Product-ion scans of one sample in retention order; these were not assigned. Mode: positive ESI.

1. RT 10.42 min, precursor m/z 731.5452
mz,intensity
419.2526,7
420.2575,2
477.2108,1
675.5053,2
676.5007,1
677.5181,2
678.5131,1
699.4960,7
700.4969,3
728.4673,1
728.5552,1
729.4158,1
729.5375,1
729.6228,1
731.5438,100

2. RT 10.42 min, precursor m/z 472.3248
mz,intensity
181.0378,3
208.0439,29
209.0473,8
472.3252,100

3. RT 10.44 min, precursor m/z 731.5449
mz,intensity
187.0363,2
419.2555,8
452.2831,2
597.4953,2
612.4576,3
675.4948,2
677.5020,3
699.5040,6
700.5047,2
701.4714,2
728.4731,2
729.4224,3
729.5356,4
729.5891,5
731.5447,100

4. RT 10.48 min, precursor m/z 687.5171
mz,intensity
208.0445,1
406.3165,1
463.3565,1
625.4122,1
684.4705,1
684.5190,1
685.4375,2
685.5659,1
687.5186,100

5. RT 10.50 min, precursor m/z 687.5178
mz,intensity
187.0365,5
309.2688,2
463.3595,2
684.5438,3
685.4334,6
685.5359,3
687.5188,100

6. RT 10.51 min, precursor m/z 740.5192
mz,intensity
397.2715,3
419.2542,10
420.2608,5
460.2795,19
461.2840,5
673.4805,5
679.5226,5
680.5246,3
699.4941,5
700.4858,3
701.5128,13
702.5142,3
720.5500,4
737.5505,6
737.9972,3
738.4543,3
738.5724,17
740.5209,100

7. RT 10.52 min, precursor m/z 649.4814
mz,intensity
269.2044,25
283.2226,23
297.2318,8
309.2359,26
321.2444,10
323.2514,12
324.2533,8
361.2753,8
367.2439,10
368.2385,9
375.2854,8
381.2580,9
407.2693,8
517.4560,40
518.4594,14
603.4757,10
646.5085,21
649.4803,100

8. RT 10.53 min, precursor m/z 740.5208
mz,intensity
419.2501,20
420.2555,8
436.2837,19
460.2771,25
461.2856,4
675.4947,8
679.5316,5
683.4604,4
699.4907,11
701.5058,21
702.5061,6
720.5548,24
721.5701,9
737.4838,4
737.5453,14
737.6003,7
738.5647,100
740.5217,87

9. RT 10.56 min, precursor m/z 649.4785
mz,intensity
264.2627,6
269.2087,11
283.2211,16
295.2252,6
297.2374,7
309.2431,10
321.2385,9
323.2520,22
335.2560,7
361.2666,9
363.2819,8
367.2415,7
375.2803,6
517.4561,30
518.4618,13
603.4818,6
646.5062,12
649.4800,100

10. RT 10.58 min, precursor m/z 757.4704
mz,intensity
216.9178,2
361.2400,2
420.2458,2
486.2661,2
504.2822,3
693.4907,2
699.4873,4
700.4902,5
701.5125,2
719.5206,2
754.5364,2
755.5095,3
755.5615,2
755.6307,2
757.4699,100

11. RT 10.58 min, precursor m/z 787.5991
mz,intensity
187.0378,100
188.0425,9
205.0471,4
237.0844,3
486.2652,7
504.2833,7
623.5535,11
624.5595,3
673.4845,3
675.4856,4
785.5878,4
787.6004,63

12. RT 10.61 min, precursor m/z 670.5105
mz,intensity
109.1012,2
147.1168,3
297.2358,2
543.4692,2
667.3687,2
667.4489,3
667.6211,6
667.7921,5
668.1102,4
668.4484,3
668.5972,3
670.5089,100

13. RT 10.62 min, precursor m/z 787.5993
mz,intensity
187.0375,100
188.0402,9
205.0524,4
486.2680,7
504.2774,4
623.5021,3
623.5499,6
624.5574,4
785.5796,5
787.5988,40

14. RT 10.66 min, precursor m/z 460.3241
mz,intensity
194.0286,14
195.0335,8
196.0283,1
457.3194,1
460.3245,100

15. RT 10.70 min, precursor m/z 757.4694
mz,intensity
476.2780,3
639.4954,8
640.5105,2
687.5312,2
701.4980,2
702.5099,2
754.5703,4
755.5875,3
757.4711,100

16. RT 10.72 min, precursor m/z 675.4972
mz,intensity
295.2225,27
296.2240,10
323.2507,28
347.2516,13
348.2586,7
349.2692,7
375.2831,14
377.3002,10
393.2581,14
421.2910,10
543.4713,32
544.4726,12
545.4786,5
629.4923,8
630.4997,6
672.4327,9
673.4377,5
675.4935,100

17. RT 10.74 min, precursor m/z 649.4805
mz,intensity
264.2699,14
269.2054,7
283.2207,13
295.2200,28
296.2249,8
297.2368,18
309.2357,8
347.2512,14
349.2689,17
381.2579,8
393.2594,13
395.2745,8
407.2748,7
517.4581,50
518.4613,20
603.4800,11
604.4748,7
649.4797,100

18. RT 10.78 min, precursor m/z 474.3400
mz,intensity
208.0434,19
209.0480,6
471.3250,6
472.3325,5
474.3390,100

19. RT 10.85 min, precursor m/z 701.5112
mz,intensity
321.2349,15
322.2318,2
323.2522,12
325.2515,2
337.2344,3
356.0731,3
373.2680,7
375.2851,10
376.2841,3
377.3020,6
419.2555,22
420.2611,4
421.2858,7
569.4856,11
570.4953,7
655.5065,3
699.7823,2
701.5105,100

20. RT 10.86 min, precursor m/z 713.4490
mz,intensity
80.9491,1
82.9448,2
339.2684,2
419.2557,2
465.3685,2
653.5136,5
654.5067,2
675.4963,14
676.4943,9
677.5148,2
678.4998,1
710.1631,2
711.4673,3
711.5949,1
713.4455,100

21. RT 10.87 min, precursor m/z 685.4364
mz,intensity
685.4357,100

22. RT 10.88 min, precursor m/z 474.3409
mz,intensity
208.0429,12
209.0489,4
210.0519,2
471.3326,2
474.3414,100

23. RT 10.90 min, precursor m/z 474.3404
mz,intensity
208.0431,14
209.0497,6
210.0550,1
474.3406,100

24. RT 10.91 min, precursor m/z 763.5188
mz,intensity
101.0718,100
102.0729,6
167.0697,3
419.2567,8
481.3703,3
679.5273,5
701.5140,36
702.5154,24
703.5150,5
760.0065,3
760.4694,3
760.5770,19
761.4821,4
761.5929,7

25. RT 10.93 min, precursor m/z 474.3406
mz,intensity
208.0432,15
209.0499,7
210.0528,1
474.3404,100

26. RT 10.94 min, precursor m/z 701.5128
mz,intensity
321.2377,18
323.2561,11
341.2812,6
355.0719,11
373.2675,7
374.2828,5
375.2896,13
377.2939,8
416.3159,28
417.3194,6
419.2557,64
420.2535,13
421.2876,6
467.8099,6
569.4905,12
698.5428,8
699.5662,10
701.5120,100

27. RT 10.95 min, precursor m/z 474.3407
mz,intensity
208.0431,16
209.0502,7
210.0521,1
474.3407,100

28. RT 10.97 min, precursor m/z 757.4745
mz,intensity
472.3229,8
473.3287,2
694.5720,2
701.5037,5
702.5062,3
755.1727,3
755.5609,2
755.6271,2
757.4739,100

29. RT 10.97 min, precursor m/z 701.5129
mz,intensity
121.1059,7
135.1153,9
149.1334,16
163.1459,11
321.2357,11
323.2725,30
324.2757,10
341.2852,62
342.2848,14
355.0706,11
416.3174,100
417.3189,42
418.3229,19
419.2547,49
420.2671,12
421.2906,9
569.4826,17
701.5103,35

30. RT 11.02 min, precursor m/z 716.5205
mz,intensity
460.2813,23
461.2866,7
713.4450,66
714.4506,35
716.5198,100

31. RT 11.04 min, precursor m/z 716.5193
mz,intensity
460.2818,23
461.2844,7
713.4448,96
714.4486,45
716.5229,100

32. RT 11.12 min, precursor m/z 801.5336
mz,intensity
277.2186,4
687.5259,3
713.4357,3
742.5416,5
743.5472,4
801.5323,100

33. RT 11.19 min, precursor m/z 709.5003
mz,intensity
173.0182,12
187.0385,14
277.2187,13
338.2382,8
641.5134,100
642.5145,57
643.5109,15
706.5014,16
706.5850,12
706.9940,11
707.1669,30
707.5557,37

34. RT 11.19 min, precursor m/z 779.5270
mz,intensity
277.2149,5
278.2165,3
371.0984,4
641.5070,11
642.5119,4
713.4429,6
779.5262,100

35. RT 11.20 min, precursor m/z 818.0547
mz,intensity
222.0569,9
277.2347,4
757.4809,7
804.6119,4
814.5492,18
815.0526,34
815.5529,25
816.0682,10
818.0571,100

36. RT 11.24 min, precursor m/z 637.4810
mz,intensity
273.1828,14
283.2217,41
295.2474,4
297.2358,43
298.2381,6
309.2631,9
335.2510,21
336.2548,9
337.2742,11
349.2683,17
351.2815,13
381.2583,21
395.2745,12
505.4556,31
506.4587,15
577.4852,4
591.4741,10
637.4810,100

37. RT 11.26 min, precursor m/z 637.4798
mz,intensity
283.2209,43
284.2224,7
297.2364,29
298.2381,8
309.2605,5
335.2517,19
336.2563,8
337.2663,16
349.2661,16
350.2768,6
351.2836,16
381.2578,20
395.2745,13
505.4559,29
506.4616,15
591.4719,9
592.4688,6
637.4795,100

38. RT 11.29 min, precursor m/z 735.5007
mz,intensity
187.0363,10
188.0417,4
233.1895,5
569.5259,6
669.4252,10
670.4376,4
733.5684,19
735.5016,100

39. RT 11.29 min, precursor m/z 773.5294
mz,intensity
363.1757,3
493.3126,3
581.3654,3
670.4198,3
713.4426,4
757.4665,3
770.5209,27
771.0235,29
771.5242,10
773.5256,100

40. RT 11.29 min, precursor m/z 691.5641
mz,intensity
309.2360,4
321.2561,4
463.3549,39
464.3592,11
465.3601,4
559.5195,8
625.3882,13
689.5208,10
691.5616,100

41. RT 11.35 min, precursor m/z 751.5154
mz,intensity
277.2197,3
329.2381,2
472.3249,2
581.3752,4
669.3272,2
669.4235,10
670.4222,2
683.4976,9
684.5029,3
685.5056,4
703.5275,5
704.5330,7
748.5120,17
749.0120,20
749.5195,12
749.6393,2
750.0121,4
751.5147,100

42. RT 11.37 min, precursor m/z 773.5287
mz,intensity
259.2002,2
302.1758,2
407.2055,2
626.4045,3
639.5426,2
669.4193,3
703.5257,4
704.5255,2
713.4553,3
729.5468,2
744.8477,3
745.1838,2
745.5092,2
758.4736,2
770.5292,2
771.0370,3
771.5295,3
773.5305,100

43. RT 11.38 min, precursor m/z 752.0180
mz,intensity
277.2171,3
427.1582,4
583.4601,4
625.3810,3
669.4138,8
670.4237,3
683.4967,7
684.3994,3
684.5042,3
703.5270,39
704.5322,19
705.5309,6
713.4514,8
748.5085,9
749.0161,13
749.5146,12
750.0139,4
752.0170,100

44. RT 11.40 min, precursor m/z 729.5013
mz,intensity
165.0913,2
187.0371,7
581.3685,3
625.3898,3
669.4149,6
685.4388,10
686.4344,4
713.4327,2
726.4968,14
727.0005,16
727.4972,9
729.5026,100

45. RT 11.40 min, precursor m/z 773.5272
mz,intensity
355.0710,5
419.2494,9
609.4907,3
640.5371,3
703.5259,34
704.5253,26
705.5430,7
713.4413,3
729.5450,3
744.8363,3
745.1725,5
771.0219,4
771.5081,7
773.5262,100

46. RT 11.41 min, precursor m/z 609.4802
mz,intensity
327.2284,100
328.2327,34
607.5319,4
609.4867,41

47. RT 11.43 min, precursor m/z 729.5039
mz,intensity
187.0388,5
233.1940,2
277.2177,3
419.2534,2
451.2271,2
495.2599,2
530.4581,2
569.5318,2
570.5247,2
669.4181,4
685.4351,5
686.4340,2
726.0228,2
726.4948,8
727.0002,7
727.4949,4
727.6064,2
729.5023,100

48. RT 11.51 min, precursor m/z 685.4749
mz,intensity
309.2336,16
323.2545,17
361.2626,7
363.2841,11
375.2857,8
377.3022,7
407.2698,7
421.2872,9
557.4891,17
558.4929,9
617.5107,8
618.5210,6
625.3941,4
682.4683,11
682.9736,7
683.4784,4
683.5747,4
685.4756,100

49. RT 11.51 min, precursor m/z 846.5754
mz,intensity
187.0372,8
233.1906,2
277.2139,3
407.2009,2
451.2292,2
623.5434,1
625.3933,2
681.5475,16
682.5502,6
683.5544,2
757.4575,1
785.5953,2
787.6003,8
788.6069,5
801.4929,3
844.0901,2
844.6036,2
846.5734,100

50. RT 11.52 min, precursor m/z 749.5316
mz,intensity
419.2552,15
420.2577,4
703.5262,100
704.5303,51
705.5296,9
745.8539,4

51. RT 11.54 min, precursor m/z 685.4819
mz,intensity
165.0908,5
309.2360,24
321.2602,5
323.2535,18
361.2678,13
362.2799,6
363.2845,9
377.2999,5
407.2694,14
421.2883,12
557.4857,28
558.4918,11
617.5093,34
618.5089,12
643.5070,7
682.4656,13
682.9838,9
685.4744,100

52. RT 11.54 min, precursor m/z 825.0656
mz,intensity
175.1099,1
233.1880,1
277.2193,2
408.2085,1
495.2602,1
669.4266,2
703.6282,1
704.5406,1
713.4507,2
757.4716,4
758.4829,2
801.4894,3
802.4999,2
822.0848,1
822.5698,1
822.6520,1
825.0643,100

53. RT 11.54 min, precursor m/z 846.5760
mz,intensity
147.0811,4
187.0373,17
277.2182,4
623.5510,3
669.4200,4
681.5432,13
682.5444,6
713.4507,3
787.5901,5
788.6114,10
844.0734,3
846.5775,100

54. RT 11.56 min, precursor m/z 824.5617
mz,intensity
109.1041,1
233.1880,1
277.2134,2
304.1956,2
407.2088,2
625.3944,3
703.6259,2
704.6138,1
713.4365,3
757.4699,3
822.0905,2
822.5921,3
824.5621,100

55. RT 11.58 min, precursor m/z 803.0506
mz,intensity
165.0919,1
233.1904,1
234.1984,1
277.2145,2
363.1767,1
407.2056,2
495.2613,1
581.3618,1
625.3911,1
669.4339,2
670.4222,1
713.4482,3
714.4414,1
757.4860,1
800.0678,2
800.5733,1
801.4965,20
803.0516,100

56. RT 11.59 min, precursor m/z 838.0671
mz,intensity
277.2128,2
669.4203,3
703.4899,2
703.5241,5
704.5328,3
713.4588,3
757.4763,6
758.4811,5
759.4758,2
801.5002,3
802.5532,8
803.0589,5
834.6103,3
835.0807,2
835.6027,2
838.0731,100

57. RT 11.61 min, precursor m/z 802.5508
mz,intensity
177.1132,1
233.1908,1
277.2169,2
278.2205,1
363.1782,1
407.2058,1
451.2343,1
495.2554,1
581.3654,2
625.3950,3
669.4141,1
670.4207,1
713.4473,1
714.4399,1
757.4675,2
758.4736,1
800.5736,3
802.5493,100

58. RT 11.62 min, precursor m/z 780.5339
mz,intensity
277.2205,2
625.4001,2
643.5220,2
669.4182,3
670.4302,1
713.4452,3
714.4606,2
778.0553,2
778.5775,1
780.5367,100

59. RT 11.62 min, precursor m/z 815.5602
mz,intensity
131.0693,1
233.1901,2
277.2155,2
451.2308,1
495.2551,1
669.4187,4
713.4452,4
757.4863,3
758.4910,2
780.5424,3
781.0391,3
801.4927,2
813.0750,2
815.5568,100

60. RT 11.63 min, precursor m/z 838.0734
mz,intensity
233.1875,3
669.4283,3
757.4746,6
802.5510,8
803.0626,5
803.5438,5
834.6071,5
835.6195,3
836.0756,3
838.0729,100

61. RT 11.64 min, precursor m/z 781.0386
mz,intensity
147.0800,1
187.0377,1
233.1946,2
277.2174,1
407.2066,2
495.2570,1
581.3668,1
625.3942,2
626.3969,1
643.5303,1
669.4198,3
670.4235,2
713.4443,3
714.4537,2
757.4600,1
778.5600,1
779.2021,2
781.0381,100

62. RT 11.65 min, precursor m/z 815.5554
mz,intensity
278.2249,1
363.1753,1
407.2016,2
625.3961,1
669.4178,2
713.4423,3
757.4724,2
764.5248,2
780.5406,5
781.0542,1
801.4996,2
815.5583,100

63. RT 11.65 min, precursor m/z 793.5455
mz,intensity
277.2132,2
625.4177,2
669.4163,3
713.4393,6
764.2009,2
791.5475,2
793.5438,100

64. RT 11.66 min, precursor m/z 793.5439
mz,intensity
89.0605,1
233.1882,1
277.2178,2
407.2033,1
538.3249,1
581.3671,2
625.3869,2
669.4149,5
713.4456,6
714.4496,3
758.4976,1
759.0242,1
764.1864,1
791.5635,1
793.5455,100

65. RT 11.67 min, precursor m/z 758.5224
mz,intensity
133.0891,2
233.1906,2
277.2144,2
451.2339,2
496.3339,1
625.3942,3
626.3915,1
669.4250,2
670.4273,2
713.4512,1
714.4477,2
755.6379,1
756.0259,2
756.5550,2
758.5206,100

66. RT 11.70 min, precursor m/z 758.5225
mz,intensity
147.0823,1
233.1921,2
234.1882,1
277.2164,2
363.1744,1
407.2087,2
451.2307,1
495.2595,1
581.3657,1
625.3901,3
669.4216,3
670.4272,1
671.4277,1
713.4445,2
714.4474,1
756.0375,1
756.5608,1
758.5236,100

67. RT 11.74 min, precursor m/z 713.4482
mz,intensity
643.5257,3
644.5289,2
710.1650,1
711.4883,1
711.5946,2
713.4464,100

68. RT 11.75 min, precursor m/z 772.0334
mz,intensity
233.1930,4
277.2164,2
363.1805,1
451.2368,1
537.3376,1
581.3663,2
625.3887,2
626.3926,1
669.4168,2
713.4481,3
714.4553,1
736.5104,1
737.5121,1
757.4626,2
758.4801,1
769.0538,1
769.5591,1
772.0331,100

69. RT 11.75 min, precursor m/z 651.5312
mz,intensity
287.1969,62
288.2000,13
409.3053,4
410.3076,2
649.4178,2
649.4814,2
651.5307,100

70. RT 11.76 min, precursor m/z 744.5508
mz,intensity
135.1165,2
233.1910,2
460.2798,22
461.2804,3
625.4020,3
669.4270,2
742.5911,2
744.5541,100

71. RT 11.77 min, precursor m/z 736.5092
mz,intensity
87.0464,1
121.0661,1
147.0814,1
233.1915,2
277.2172,1
407.2072,1
493.3091,1
537.3473,2
538.3508,1
581.3656,2
582.3666,1
625.3927,3
626.3992,1
669.4178,3
670.4171,1
713.4465,2
714.4529,1
736.5097,100

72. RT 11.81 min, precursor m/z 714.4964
mz,intensity
233.1913,2
271.1519,1
277.2150,1
287.1974,1
363.1801,1
407.2010,1
451.2385,1
537.3467,1
581.3621,3
625.3926,4
626.4041,1
643.5200,1
651.5258,4
669.4191,2
712.5101,1
714.4957,100

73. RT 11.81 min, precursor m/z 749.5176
mz,intensity
177.1221,1
233.1854,1
277.2166,3
407.2031,1
495.2567,1
537.3401,1
581.3641,2
625.3933,3
626.4053,1
669.4202,4
670.4249,2
713.4432,3
714.4442,1
714.4900,1
745.5549,1
746.5562,2
747.5593,1
749.5164,100

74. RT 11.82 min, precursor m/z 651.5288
mz,intensity
283.2191,3
287.1957,62
288.2018,8
305.2110,2
409.3058,10
581.3720,2
651.5284,100

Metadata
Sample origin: Homo sapiens
MS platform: maXis
Preparation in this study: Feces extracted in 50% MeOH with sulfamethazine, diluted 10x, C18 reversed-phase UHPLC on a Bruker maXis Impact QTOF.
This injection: material: feces; treatment: with buffer; clinical group: HIV infection with opioid and methamphetamine addiction; extract: 50% methanol; method: C18 RP-UHPLC, Bruker maXis Impact
Dataset: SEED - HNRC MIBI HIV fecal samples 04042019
